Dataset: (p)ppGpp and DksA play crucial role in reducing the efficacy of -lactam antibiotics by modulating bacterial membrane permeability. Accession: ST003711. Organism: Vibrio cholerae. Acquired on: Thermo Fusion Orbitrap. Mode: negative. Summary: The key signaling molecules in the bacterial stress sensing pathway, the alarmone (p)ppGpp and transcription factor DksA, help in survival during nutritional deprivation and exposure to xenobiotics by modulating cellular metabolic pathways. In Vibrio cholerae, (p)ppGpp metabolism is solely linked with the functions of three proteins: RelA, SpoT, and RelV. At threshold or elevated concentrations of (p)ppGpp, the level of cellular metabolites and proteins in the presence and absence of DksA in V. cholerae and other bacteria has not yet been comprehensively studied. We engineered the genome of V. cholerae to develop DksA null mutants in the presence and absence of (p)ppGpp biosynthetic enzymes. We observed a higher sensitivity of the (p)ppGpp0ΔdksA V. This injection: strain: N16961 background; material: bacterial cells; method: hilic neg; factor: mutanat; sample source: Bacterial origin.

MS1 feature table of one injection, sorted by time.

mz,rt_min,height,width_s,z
181.0717,2.47,7.2e3,18,-
388.7496,2.47,6.6e3,7,-
986.1108,2.47,6.5e3,34,-
370.7781,2.47,6.4e3,7,-
320.8511,2.47,5.7e3,11,-
326.0998,2.47,5.1e3,19,-
294.8484,2.47,4.8e3,9,-
984.1136,2.47,4.6e3,11,-
259.8163,2.50,3.1e4,34,-
267.0724,2.50,2.1e4,28,-
157.0117,2.50,1.7e4,14,-
356.1214,2.50,1.6e4,14,-
99.9256,2.50,1.5e4,94,-
284.0625,2.50,1.4e4,32,-
386.7522,2.50,1.2e4,9,-
282.0395,2.50,1.1e4,23,-
247.0450,2.50,1.1e4,16,-
236.8896,2.50,1.0e4,11,-
174.0019,2.50,8.3e3,16,-
336.9516,2.50,7.9e3,11,-
221.8425,2.50,7.5e3,32,-
290.9448,2.50,6.7e3,7,-
507.5813,2.50,6.0e3,30,-
263.8896,2.50,5.8e3,27,-
333.0942,2.53,2.5e4,14,-
92.0252,2.53,2.2e4,30,-
260.0440,2.53,1.3e4,32,-
185.0567,2.53,1.3e4,11,-
189.9759,2.53,1.1e4,16,-
176.0022,2.53,1.0e4,9,-
264.0728,2.53,6.0e3,21,-
251.0786,2.53,5.7e3,9,-
200.1737,2.53,5.1e3,41,-
171.9468,2.56,4.4e4,21,-
231.0446,2.56,3.4e4,12,-
281.0880,2.56,3.2e4,27,-
162.0420,2.56,2.5e4,9,-
83.0249,2.56,2.1e4,305,-
130.0145,2.56,1.0e4,7,-
143.9784,2.56,9.7e3,39,-
173.0049,2.59,2.6e4,27,-
227.0329,2.59,1.9e4,23,-
234.9759,2.59,1.5e4,41,-
132.0123,2.59,1.5e4,14,-
215.1402,2.59,1.0e4,7,-
292.9253,2.59,9.8e3,16,-
288.9224,2.59,9.4e3,25,-
357.7188,2.59,6.3e3,34,-
120.9287,2.59,5.7e3,12,-
250.9487,2.59,5.3e3,23,-
112.9991,2.59,5.1e3,16,-
197.0568,2.59,4.7e3,9,-
202.9874,2.62,2.0e4,37,-
136.0281,2.62,1.8e4,27,-
210.9608,2.62,1.8e4,18,-
398.0277,2.62,1.8e4,37,-
118.9181,2.62,1.6e4,50,-
286.1774,2.62,9.9e3,7,-
118.0409,2.62,6.9e3,303,-
104.9537,2.62,6.8e3,14,-
118.9694,2.62,6.6e3,41,-
169.8769,2.62,6.1e3,20,-
83.0137,2.62,4.9e3,12,-
363.0723,2.62,4.6e3,21,-
306.0581,2.65,3.3e4,25,-
266.9226,2.65,2.3e4,27,-
192.9898,2.65,2.2e4,27,-
218.9926,2.65,2.1e4,16,-
146.9661,2.65,1.3e4,59,-
422.0723,2.65,1.1e4,34,-
303.0835,2.65,9.8e3,23,-
266.7961,2.65,9.6e3,14,-
309.0258,2.65,9.3e3,11,-
358.8269,2.65,7.3e3,21,-
292.8378,2.65,7.1e3,14,-
220.0089,2.65,6.6e3,12,-
285.7835,2.65,6.3e3,34,-
203.0187,2.65,6.3e3,11,-
188.9717,2.65,6.0e3,12,-
229.0299,2.65,5.8e3,20,-
278.8222,2.65,5.6e3,11,-
506.6915,2.65,5.6e3,19,-
356.8292,2.65,5.4e3,18,-
374.8019,2.65,4.9e3,11,-
434.7565,2.65,4.5e3,9,-
312.0672,2.68,3.3e4,11,-
151.0260,2.68,3.0e4,9,-
374.0187,2.68,2.3e4,11,-
91.0035,2.68,2.2e4,23,-
155.0349,2.68,2.0e4,7,-
289.0680,2.68,1.3e4,18,-
281.0548,2.68,8.5e3,16,-
276.8248,2.68,8.0e3,16,-
325.0923,2.68,7.7e3,23,-
376.7993,2.68,7.0e3,9,-
108.0215,2.68,6.8e3,60,-
302.8667,2.68,5.3e3,11,-
93.0344,2.68,5.3e3,30,-
187.0192,2.68,5.2e3,12,-
112.9855,2.71,3.3e4,23,-
348.0260,2.71,2.1e4,9,-
78.9857,2.71,1.7e4,7,-
408.0566,2.71,1.4e4,16,-
434.0045,2.71,1.4e4,37,-
329.0854,2.71,1.1e4,21,-
421.9585,2.71,9.5e3,9,-
161.0091,2.71,9.0e3,39,-
400.0250,2.71,8.7e3,30,-
350.0232,2.71,8.4e3,9,-
282.8089,2.71,6.7e3,12,-
358.0548,2.71,5.9e3,9,-
286.8537,2.71,5.4e3,14,-
85.0042,2.71,5.4e3,16,-
226.9366,2.71,4.8e3,14,-
366.7702,2.71,4.5e3,14,-
202.0724,2.74,4.2e4,9,-
266.0897,2.74,2.3e4,28,-
102.9567,2.74,2.1e4,18,-
130.0508,2.74,1.6e4,9,-
300.8694,2.74,1.2e4,16,-
290.8406,2.74,1.0e4,23,-
117.0555,2.74,8.8e3,60,-
310.8981,2.74,8.4e3,11,-
260.8509,2.74,6.1e3,12,-
314.7310,2.74,5.1e3,7,-
312.0952,2.77,3.8e4,21,1
120.9276,2.77,2.3e4,21,-
357.2145,2.77,1.3e4,12,-
280.8117,2.77,7.5e3,12,-
133.0141,2.77,7.5e3,25,-
283.7862,2.77,6.3e3,37,-
342.7258,2.77,5.7e3,14,-
85.9994,2.77,5.5e3,20,-
372.9884,2.77,5.3e3,32,-
316.1880,2.77,5.0e3,12,-
292.0361,2.80,4.3e4,5,-
197.0092,2.83,4.3e4,7,-
88.0402,2.83,3.6e4,9,-
336.1585,2.83,2.8e4,7,-
362.0843,2.83,2.7e4,7,-
229.1558,2.83,2.6e4,7,-
185.0222,2.83,1.4e4,21,-
121.0392,2.83,4.9e3,32,-
103.0399,2.86,4.4e4,7,-
165.0225,2.86,4.3e4,9,-
147.0297,2.86,4.3e4,5,-
201.1245,2.86,3.7e4,7,-
142.0508,2.86,3.5e4,9,-
163.0611,2.86,3.4e4,9,-
157.0141,2.86,3.3e4,7,-
187.1088,2.86,3.3e4,7,-
274.1411,2.86,3.1e4,5,-
176.0564,2.86,2.9e4,5,-
102.0195,2.86,2.8e4,7,-
288.1567,2.86,2.6e4,5,-
444.2466,2.86,2.4e4,9,-
88.0038,2.86,2.3e4,9,-
200.0564,2.86,2.2e4,7,-
323.0887,2.86,2.1e4,7,-
129.0192,2.86,2.0e4,14,-
203.0561,2.86,1.9e4,11,-
85.0293,2.86,1.8e4,11,-
173.0455,2.86,1.7e4,7,-
158.0458,2.86,1.4e4,7,-
143.0349,2.86,1.2e4,11,-
144.0301,2.86,1.1e4,14,-
197.0931,2.86,9.6e3,7,-
199.9693,2.86,8.6e3,7,-
185.1547,2.86,8.3e3,236,-
72.9929,2.86,8.1e3,25,-
126.0195,2.86,8.0e3,11,-
172.0614,2.86,7.7e3,20,-
112.0402,2.86,6.6e3,35,-
199.1340,2.86,6.3e3,138,-
136.0402,2.86,4.8e3,21,-
282.9185,2.89,3.5e4,7,-
227.1402,2.89,3.5e4,14,-
173.0567,2.89,3.5e4,7,-
213.9850,2.89,3.1e4,7,-
191.0561,2.89,2.8e4,16,-
185.0455,2.89,2.4e4,7,-
244.1304,2.89,2.1e4,7,-
164.0577,2.89,2.0e4,27,-
230.1035,2.89,1.8e4,5,-
132.9000,2.89,1.6e4,9,-
135.9709,2.89,1.5e4,82,-
83.0500,2.89,1.3e4,7,-
392.1830,2.89,1.3e4,7,-
224.0565,2.89,1.3e4,7,-
111.0086,2.89,1.2e4,14,-
250.9732,2.89,1.2e4,12,-
217.1082,2.89,1.2e4,9,-
358.1987,2.89,1.0e4,7,-
169.8770,2.89,9.0e3,16,-
201.0405,2.89,9.0e3,11,-
207.0511,2.89,8.9e3,21,-
185.0819,2.89,8.6e3,60,-
159.0662,2.89,7.3e3,12,-
173.0931,2.89,7.0e3,7,-
257.2399,2.89,6.5e3,142,-
141.9236,2.92,2.9e4,144,-
103.0035,2.92,2.9e4,25,-
246.0985,2.92,2.7e4,9,-
165.0405,2.92,2.0e4,21,-
165.0768,2.92,1.9e4,21,-
216.0878,2.92,1.6e4,11,-
158.9117,2.92,1.3e4,23,-
364.9300,2.92,1.3e4,7,-
313.0446,2.92,1.0e4,9,-
144.0453,2.92,1.0e4,147,-
158.9700,2.92,8.2e3,16,-
178.9518,2.92,8.0e3,12,-
141.0668,2.92,7.4e3,7,-
95.0249,2.92,7.0e3,270,-
242.2208,2.92,4.4e3,21,-
289.0001,2.95,4.4e4,9,-
216.0514,2.95,3.9e4,16,-
175.0611,2.95,1.4e4,32,-
362.9327,2.95,1.3e4,9,-
340.0722,2.95,1.1e4,7,-
160.9114,2.95,1.1e4,34,-
177.0040,2.95,1.0e4,12,-
171.0774,2.95,8.8e3,11,-
438.8626,2.95,8.0e3,7,-
342.9999,2.95,7.6e3,27,-
125.0355,2.95,5.7e3,57,-
435.1525,2.95,5.4e3,12,-
216.0990,2.98,1.7e4,9,-
279.2332,2.98,1.5e4,43,-
673.4636,2.98,1.2e4,30,2
273.0263,2.98,1.0e4,7,-
297.2437,2.98,9.9e3,179,-
114.9801,2.98,9.7e3,16,-
686.9734,2.98,8.6e3,20,-
296.1002,2.98,6.3e3,12,-
298.1566,2.98,6.0e3,32,-
102.0640,2.98,5.7e3,14,-
453.2286,2.98,5.4e3,23,-
94.9804,2.98,5.4e3,9,-
118.9693,2.98,5.3e3,16,-
72.0089,2.98,5.2e3,129,-
374.9854,2.98,4.4e3,20,-
98.9667,3.01,2.8e4,20,-
241.0120,3.01,1.7e4,14,-
126.0171,3.01,1.2e4,57,-
313.0214,3.01,9.7e3,11,-
238.8011,3.01,9.5e3,12,-
134.9255,3.01,8.4e3,14,-
96.0089,3.01,8.0e3,78,-
346.9283,3.01,7.9e3,167,-
255.0889,3.01,7.3e3,23,-
90.9356,3.01,7.2e3,12,-
382.8864,3.01,7.0e3,82,-
200.1737,3.01,6.8e3,101,-
267.2331,3.01,6.7e3,53,-
223.0824,3.01,6.4e3,12,-
344.9312,3.01,5.7e3,16,-
206.1632,3.01,5.7e3,32,-
247.1705,3.03,4.3e4,195,1
184.8314,3.03,3.6e4,18,-
360.3122,3.03,3.1e4,7,-
220.9710,3.03,2.7e4,12,-
406.6296,3.03,2.7e4,12,-
311.0243,3.03,2.5e4,12,-
467.2441,3.03,2.0e4,34,1
304.0342,3.03,1.9e4,9,-
181.0505,3.03,1.8e4,9,-
137.9178,3.03,1.7e4,18,-
91.0551,3.03,1.6e4,9,-
484.5568,3.03,1.5e4,12,-
314.7310,3.03,1.2e4,14,-
248.0600,3.03,1.1e4,9,-
375.1312,3.03,1.1e4,32,-
91.0300,3.03,9.9e3,50,-
616.4480,3.03,9.7e3,20,-
478.5649,3.03,9.2e3,11,-
111.0328,3.03,9.0e3,20,-
312.7338,3.03,8.9e3,12,-
413.1050,3.03,8.4e3,12,-
293.0032,3.03,7.2e3,51,-
507.5814,3.03,6.9e3,12,-
384.9568,3.03,6.6e3,9,-
331.1625,3.03,6.3e3,9,-
612.4540,3.03,6.0e3,11,-
295.0503,3.03,6.0e3,7,-
298.7570,3.03,6.0e3,9,-
341.7448,3.03,5.8e3,14,-
131.0712,3.03,5.3e3,25,-
262.9762,3.03,4.5e3,14,-
242.9854,3.06,4.5e4,35,-
182.8345,3.06,4.4e4,16,-
330.6998,3.06,3.3e4,20,-
146.9658,3.06,3.1e4,14,-
241.2174,3.06,2.5e4,190,-
482.5594,3.06,2.2e4,11,-
411.1080,3.06,2.2e4,14,-
191.1077,3.06,2.1e4,115,-
408.6269,3.06,2.1e4,11,-
162.9398,3.06,1.9e4,12,-
480.5623,3.06,1.9e4,12,-
121.9439,3.06,1.9e4,14,-
359.7160,3.06,1.6e4,14,-
99.0084,3.06,1.5e4,9,-
558.4893,3.06,1.3e4,9,-
410.6242,3.06,1.3e4,14,-
542.5154,3.06,1.1e4,11,-
285.7835,3.06,1.1e4,18,-
554.4948,3.06,1.0e4,11,-
240.7982,3.06,9.8e3,12,-
632.4220,3.06,9.7e3,12,-
283.7863,3.06,9.7e3,20,-
209.8535,3.06,9.2e3,23,-
630.4247,3.06,9.1e3,11,-
357.7189,3.06,8.9e3,48,-
361.7134,3.06,8.4e3,20,-
394.6500,3.06,8.3e3,11,-
560.4865,3.06,7.8e3,9,-
388.6581,3.06,7.7e3,12,-
207.1391,3.06,7.5e3,16,-
408.9465,3.06,6.8e3,44,-
692.3778,3.06,6.6e3,11,-
169.0869,3.06,5.4e3,30,-
327.1809,3.06,5.3e3,18,-
322.7443,3.06,5.2e3,7,-
509.5788,3.06,5.0e3,9,-
86.0246,3.06,4.7e3,20,-
239.0597,3.06,4.7e3,7,-
205.1598,3.09,3.4e4,110,-
211.0014,3.09,2.1e4,11,-
244.9825,3.09,1.7e4,35,-
392.6527,3.09,1.5e4,14,-
556.4920,3.09,1.3e4,12,-
177.0920,3.09,1.2e4,137,-
343.7420,3.09,1.0e4,18,-
538.5211,3.09,9.9e3,9,-
706.3547,3.09,9.7e3,9,-
166.8605,3.09,8.6e3,21,-
690.3807,3.09,8.5e3,14,-
168.8575,3.09,8.2e3,18,-
406.9495,3.09,8.0e3,119,-
348.9254,3.09,7.9e3,21,-
433.6486,3.09,7.6e3,11,-
338.6890,3.09,5.7e3,12,-
760.4539,3.09,5.6e3,25,-
414.8504,3.09,4.8e3,90,-
618.4453,3.09,4.5e3,14,-
93.0092,3.09,4.3e3,20,-
109.0406,3.12,1.2e4,201,-
293.0661,3.12,1.1e4,18,-
220.0828,3.12,1.1e4,9,-
212.0752,3.12,1.0e4,32,-
330.0692,3.12,9.4e3,7,-
237.0618,3.12,7.2e3,16,-
385.3073,3.12,6.9e3,7,-
155.0461,3.12,6.1e3,18,-
243.0062,3.12,5.8e3,18,-
78.9187,3.12,4.5e3,9,-
252.9524,3.15,2.4e4,20,-
154.9751,3.18,1.8e4,21,-
398.7730,3.18,8.4e3,19,-
456.6979,3.18,7.8e3,21,-
191.9553,3.18,6.4e3,18,-
420.7551,3.18,6.0e3,21,-
676.4963,3.18,5.9e3,41,-
194.9059,3.18,5.9e3,30,-
463.7479,3.18,5.4e3,11,-
201.9969,3.21,3.9e4,25,-
212.9339,3.21,2.8e4,23,-
436.7289,3.21,2.0e4,25,-
526.6356,3.21,1.7e4,27,-
512.6588,3.21,1.5e4,21,-
117.0354,3.21,1.4e4,14,-
117.0063,3.21,1.1e4,11,-
236.9784,3.21,1.0e4,16,-
584.5942,3.21,9.5e3,25,-
660.5243,3.21,9.1e3,19,-
139.0011,3.21,6.4e3,21,-
666.6445,3.21,6.1e3,9,-
290.8612,3.21,6.1e3,12,-
408.8697,3.21,5.9e3,11,-
594.7092,3.21,5.7e3,14,-
542.8708,3.21,5.7e3,9,-
644.5505,3.21,5.6e3,14,-
254.9681,3.21,5.6e3,51,-
400.8177,3.21,5.4e3,23,-
272.9112,3.21,5.4e3,18,-
387.2755,3.21,5.1e3,94,-
396.7758,3.21,4.7e3,12,-
570.6174,3.21,4.6e3,18,-
217.9709,3.24,4.4e4,21,-
286.8666,3.24,2.6e4,23,-
442.8491,3.24,1.9e4,14,-
222.9627,3.24,1.8e4,18,-
450.7058,3.24,1.5e4,25,-
214.9964,3.24,1.4e4,18,-
422.8465,3.24,1.3e4,16,-
342.8118,3.24,1.3e4,19,-
199.0224,3.24,9.9e3,18,-
296.8954,3.24,9.5e3,21,-
214.9309,3.24,9.5e3,19,-
